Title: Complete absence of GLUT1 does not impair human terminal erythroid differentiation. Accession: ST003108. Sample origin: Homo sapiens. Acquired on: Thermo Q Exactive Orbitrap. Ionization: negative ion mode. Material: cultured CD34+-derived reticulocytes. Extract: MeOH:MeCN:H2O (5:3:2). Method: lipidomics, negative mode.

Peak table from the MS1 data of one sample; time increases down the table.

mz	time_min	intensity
754.4518	1.95	8.9e3
461.1163	1.95	8.9e3
687.4114	1.96	2.6e4
526.6730	1.96	2.4e4
877.1410	1.96	1.0e4
451.2702	1.97	5.7e4
408.3122	1.97	1.4e4
201.1489	1.97	1.2e4
447.1342	1.97	1.1e4
201.0764	1.97	1.0e4
229.9296	1.97	9.3e3
291.1604	1.98	1.5e5
497.2912	1.98	3.3e4
288.1819	1.98	1.2e4
247.1702	1.98	1.1e5
501.6652	1.98	6.0e4
913.4256	1.98	3.3e4
279.1636	1.99	1.3e5
519.2963	1.99	1.1e5
492.2195	1.99	8.8e4
506.3486	1.99	3.6e4
249.1493	1.99	3.0e4
223.1085	1.99	1.1e4
321.2196	2.00	2.4e4
275.1664	2.00	1.4e4
701.3333	2.01	9.0e4
413.2095	2.01	5.1e4
432.1790	2.01	4.5e4
448.1739	2.01	3.7e4
319.2280	2.01	3.5e4
493.3319	2.01	3.4e4
557.3491	2.01	2.0e4
299.0264	2.01	1.9e4
520.2323	2.01	1.7e4
237.9735	2.01	1.4e4
241.1192	2.01	1.4e4
815.1781	2.01	1.3e4
267.2330	2.01	1.3e4
151.0389	2.01	1.2e4
162.0609	2.02	1.4e5
183.0108	2.02	1.2e5
411.0940	2.02	6.1e4
393.2644	2.02	5.4e4
488.1288	2.02	4.7e4
477.2134	2.02	4.3e4
409.1454	2.02	4.0e4
412.1197	2.02	3.8e4
487.1306	2.02	3.0e4
645.3267	2.02	2.9e4
469.1573	2.02	2.8e4
160.9382	2.02	2.5e4
211.9461	2.02	2.1e4
506.2343	2.02	1.9e4
177.8591	2.02	1.6e4
199.8498	2.02	1.4e4
196.0972	2.02	1.4e4
211.9287	2.02	1.4e4
178.8580	2.02	1.3e4
229.1807	2.02	1.2e4
593.3331	2.02	9.7e4
656.3291	2.02	6.7e4
311.7406	2.02	4.8e4
495.3813	2.02	3.6e4
182.9205	2.02	2.4e4
543.2152	2.02	2.2e4
238.9479	2.02	2.0e4
505.2278	2.02	1.9e4
201.8584	2.02	1.8e4
1115.2127	2.02	1.7e4
548.2632	2.02	1.6e4
284.1615	2.02	1.5e4
239.1399	2.02	1.4e4
199.9012	2.02	1.4e4
224.1288	2.02	1.2e4
250.1559	2.02	1.2e4
220.8725	2.02	1.2e4
205.0976	2.02	1.1e4
605.3333	2.03	1.1e5
441.2526	2.03	1.1e5
507.3115	2.03	9.0e4
485.2786	2.03	4.8e4
180.9226	2.03	4.2e4
555.2963	2.03	3.3e4
529.3042	2.03	2.9e4
281.2124	2.03	1.9e4
573.3303	2.03	1.7e4
893.1558	2.03	1.6e4
549.3221	2.03	1.6e4
1117.2117	2.03	1.5e4
223.1699	2.03	1.3e4
267.1715	2.03	1.3e4
291.2000	2.04	8.4e4
551.3018	2.04	5.1e4
325.0785	2.04	2.8e4
512.2349	2.04	2.7e4
230.9770	2.04	1.5e4
953.4559	2.04	1.4e4
164.0707	2.04	1.2e4
211.1698	2.04	3.2e4
202.0288	2.04	2.2e4
373.0451	2.04	2.0e4
579.3328	2.05	4.2e4
544.3046	2.05	4.0e4
407.2654	2.05	1.9e4
591.3180	2.05	1.6e4
1175.1797	2.05	1.1e4
392.1481	2.06	4.8e4
408.1427	2.06	3.8e4
549.3590	2.06	3.7e4
527.3382	2.06	3.7e4
299.2228	2.06	2.7e4
706.4094	2.06	2.6e4
183.0574	2.06	2.4e4
555.2730	2.07	1.3e5
533.2917	2.07	1.2e5
619.2892	2.07	9.5e4
445.3108	2.07	8.2e4
429.3013	2.07	3.4e4
493.2963	2.07	3.3e4
364.2260	2.07	3.0e4
705.4228	2.07	1.9e4
489.3011	2.07	1.8e4
192.1023	2.07	1.1e4
162.9389	2.07	1.0e4
669.4006	2.07	1.4e4
222.9517	2.07	1.3e4
225.1605	2.07	9.8e3
306.0766	2.08	7.4e4
374.3276	2.08	4.9e4
929.5796	2.08	2.8e4
548.2631	2.08	2.6e4
495.3688	2.08	2.4e4
703.4067	2.08	1.9e4
249.1859	2.08	1.7e4
237.1129	2.08	1.4e4
421.2267	2.09	1.3e5
337.1845	2.09	1.0e5
674.1835	2.09	7.0e4
352.1160	2.09	6.2e4
657.4012	2.09	5.5e4
368.1114	2.09	4.3e4
475.2618	2.09	3.5e4
1071.6689	2.09	1.8e4
585.3436	2.09	1.1e5
281.1736	2.09	5.2e4
335.1900	2.09	5.2e4
295.1551	2.09	5.0e4
323.1899	2.09	4.6e4
602.3328	2.09	2.9e4
321.2435	2.09	2.0e4
275.1655	2.09	1.9e4
467.3377	2.09	1.9e4
142.0498	2.09	1.1e4
181.0862	2.09	1.0e4
761.3911	2.10	7.3e4
329.1609	2.10	6.5e4
220.1464	2.10	6.2e4
690.2148	2.10	5.9e4
273.1348	2.10	3.0e4
219.1386	2.10	2.7e4
611.3958	2.10	2.1e4
656.3890	2.10	1.9e4
288.1818	2.10	1.4e4
555.3329	2.11	1.2e5
567.2968	2.11	1.1e5
526.3144	2.11	4.5e4
498.2627	2.11	4.4e4
589.3389	2.11	3.8e4
940.5750	2.11	3.6e4
570.3217	2.11	3.6e4
983.6175	2.11	2.5e4
157.0608	2.11	1.4e4
694.3586	2.12	4.3e4
939.5913	2.12	3.3e4
227.1398	2.12	1.3e4
243.1238	2.12	1.2e4
312.0852	2.12	5.5e4
341.2694	2.12	2.9e4
328.0799	2.12	1.8e4
343.1706	2.12	1.7e4
161.0710	2.12	1.2e4
655.3855	2.13	4.0e4
895.5645	2.13	3.7e4
541.3541	2.13	3.1e4
367.2159	2.13	3.1e4
202.0288	2.13	2.4e4
299.0439	2.13	1.5e4
249.1494	2.13	1.5e4
1158.1682	2.13	1.4e4
690.1789	2.13	1.3e4
168.8352	2.13	1.2e4
188.0822	2.13	1.1e4
209.9485	2.14	1.5e5
183.0110	2.14	1.1e5
247.8922	2.14	9.3e4
219.8748	2.14	7.8e4
425.1095	2.14	5.6e4
173.8814	2.14	5.1e4
502.1444	2.14	4.3e4
423.1616	2.14	3.8e4
718.3810	2.14	3.7e4
483.1735	2.14	3.7e4
851.5371	2.14	3.6e4
146.8731	2.14	3.4e4
218.8759	2.14	3.2e4
155.0703	2.14	2.8e4
501.1465	2.14	2.7e4
571.3273	2.14	2.6e4
904.5557	2.14	2.5e4
631.3487	2.14	2.3e4
249.8918	2.14	2.2e4
383.2802	2.14	1.7e4
227.9894	2.14	1.6e4
175.9615	2.14	1.6e4
219.1134	2.14	1.4e4
283.2279	2.15	8.9e4
235.9782	2.15	6.9e4
426.1355	2.15	3.4e4
691.2178	2.15	3.0e4
632.1728	2.15	2.3e4
679.2871	2.15	2.3e4
164.0707	2.15	1.3e4
608.3570	2.16	8.1e4
388.1579	2.16	6.3e4
339.1388	2.16	4.8e4
675.1868	2.16	3.3e4
807.5115	2.16	3.0e4
652.3339	2.16	2.9e4
261.1499	2.16	2.8e4
455.3378	2.16	2.2e4
152.9102	2.16	2.2e4
170.8323	2.16	1.9e4
416.3746	2.16	1.5e4
224.1287	2.16	1.4e4
141.0545	2.16	1.3e4
220.8725	2.16	1.3e4
678.3496	2.16	1.6e5
249.1858	2.16	1.1e5
571.2891	2.16	1.0e5
237.1128	2.16	7.5e4
191.1069	2.16	4.6e4
305.2155	2.16	4.5e4
717.3313	2.16	3.2e4
763.4851	2.16	2.9e4
775.3364	2.16	2.9e4
613.3402	2.16	2.0e4
150.0549	2.16	1.9e4
664.0655	2.18	6.9e4
593.0266	2.18	6.6e4
653.3696	2.18	4.1e4
431.3164	2.18	2.9e4
368.1480	2.18	2.9e4
809.3901	2.18	2.5e4
384.1429	2.18	2.3e4
376.3068	2.18	1.7e4
284.1617	2.18	1.5e4
549.3435	2.18	6.9e4
479.3016	2.18	6.5e4
483.2733	2.18	5.2e4
625.3751	2.18	5.1e4
408.2521	2.18	2.5e4
719.4590	2.18	2.3e4
340.0955	2.18	2.2e4
521.3121	2.18	1.9e4
591.2249	2.18	1.6e4
566.3102	2.19	1.1e5
403.1955	2.19	1.1e4
624.3156	2.20	5.7e4
552.3307	2.20	4.2e4
460.2105	2.20	2.0e4
450.2626	2.21	1.2e5
615.2963	2.21	6.8e4
482.3483	2.21	4.8e4
732.3972	2.21	4.2e4
220.1463	2.21	3.1e4
463.2193	2.21	2.9e4
576.2945	2.21	1.8e4
494.1824	2.21	1.8e4
460.2449	2.22	6.7e4
941.4565	2.22	4.0e4
621.3049	2.22	3.4e4
771.4330	2.22	3.3e4
515.6808	2.22	2.4e4
255.2276	2.22	2.2e4
174.9331	2.22	1.6e4
239.1398	2.22	1.4e4
553.3171	2.22	1.6e5
597.3047	2.22	8.2e4
713.3525	2.22	6.0e4
166.0394	2.22	3.6e4
373.0450	2.22	3.5e4
150.0080	2.22	2.3e4
876.1464	2.22	1.7e4
151.0053	2.22	1.6e4
231.1428	2.22	1.5e4
225.1855	2.23	1.1e5
683.3226	2.23	5.7e4
234.1497	2.23	4.2e4
476.2192	2.23	1.8e4
270.1460	2.23	1.5e4
204.1136	2.23	1.5e4
602.3333	2.24	1.5e5
307.1948	2.24	9.9e4
275.2015	2.24	6.3e4
617.3336	2.24	5.3e4
291.1965	2.24	5.1e4
727.4065	2.24	4.3e4
599.3234	2.24	4.0e4
321.1343	2.24	3.0e4
341.1607	2.24	2.8e4
592.3255	2.24	2.2e4
323.2592	2.24	2.0e4
288.1817	2.24	1.8e4
509.3269	2.25	6.9e4
619.3494	2.25	6.0e4
699.3209	2.25	5.7e4
639.2636	2.25	5.6e4
313.2750	2.25	4.8e4
481.2960	2.25	3.6e4
425.3277	2.25	2.6e4
441.2371	2.25	2.0e4
449.3273	2.25	1.8e4
139.0752	2.25	1.1e4
381.2315	2.25	1.3e5
630.3413	2.25	7.6e4
582.2804	2.25	4.9e4
303.2331	2.25	4.2e4
555.3328	2.25	4.0e4
409.2363	2.25	3.5e4
355.2855	2.25	3.3e4
437.1771	2.25	3.2e4
718.4498	2.25	2.3e4
168.0656	2.25	1.7e4
1116.2135	2.25	1.5e4
157.0496	2.25	1.3e4
421.2029	2.26	1.5e5
424.1775	2.26	1.3e5
136.0563	2.26	1.2e5
425.2577	2.26	9.6e4
183.0110	2.26	5.4e4
522.2833	2.26	4.8e4
429.2855	2.26	4.8e4
380.1474	2.26	4.8e4
768.4463	2.26	4.4e4
439.1250	2.26	3.7e4
267.2330	2.26	3.3e4
620.3211	2.26	2.9e4
396.1424	2.26	2.9e4
135.2965	2.26	2.4e4
652.3470	2.26	2.4e4
585.2567	2.26	2.3e4
195.8546	2.26	2.2e4
516.1602	2.26	2.1e4
557.3347	2.26	1.9e4
234.1577	2.26	1.7e4
221.0814	2.26	1.6e4
243.1600	2.26	1.6e4
185.9104	2.26	1.6e4
242.0053	2.26	1.5e4
219.0068	2.26	1.3e4
216.8532	2.26	1.2e4
653.3018	2.27	1.0e5
285.2436	2.27	6.4e4
504.3092	2.27	6.2e4
606.3418	2.27	5.8e4
469.2836	2.27	4.7e4
340.1159	2.27	4.2e4
245.9031	2.27	2.1e4
981.4861	2.27	2.0e4
271.1188	2.27	1.6e4
703.4068	2.28	1.2e5
587.3590	2.28	9.7e4
650.3546	2.28	5.8e4
552.2735	2.28	5.7e4
594.3414	2.28	5.3e4
863.3888	2.28	3.8e4
445.2960	2.28	3.7e4
309.1709	2.28	3.2e4
787.4352	2.28	3.0e4
600.3180	2.28	2.7e4
925.4616	2.28	2.6e4
197.8515	2.28	2.4e4
572.3366	2.28	5.6e4
609.0576	2.28	5.3e4
417.2109	2.28	5.2e4
465.3221	2.28	2.6e4
571.3489	2.28	2.4e4
808.4255	2.28	2.3e4
691.4067	2.28	1.9e4
438.2625	2.28	1.8e4
806.4104	2.28	1.8e4
321.2198	2.29	6.0e4
367.2315	2.29	3.4e4
660.3383	2.29	3.4e4
585.3052	2.29	3.2e4
650.4039	2.29	3.0e4
726.4215	2.29	2.1e4
476.2782	2.30	1.1e5
568.9820	2.30	1.1e5
629.0031	2.30	7.1e4
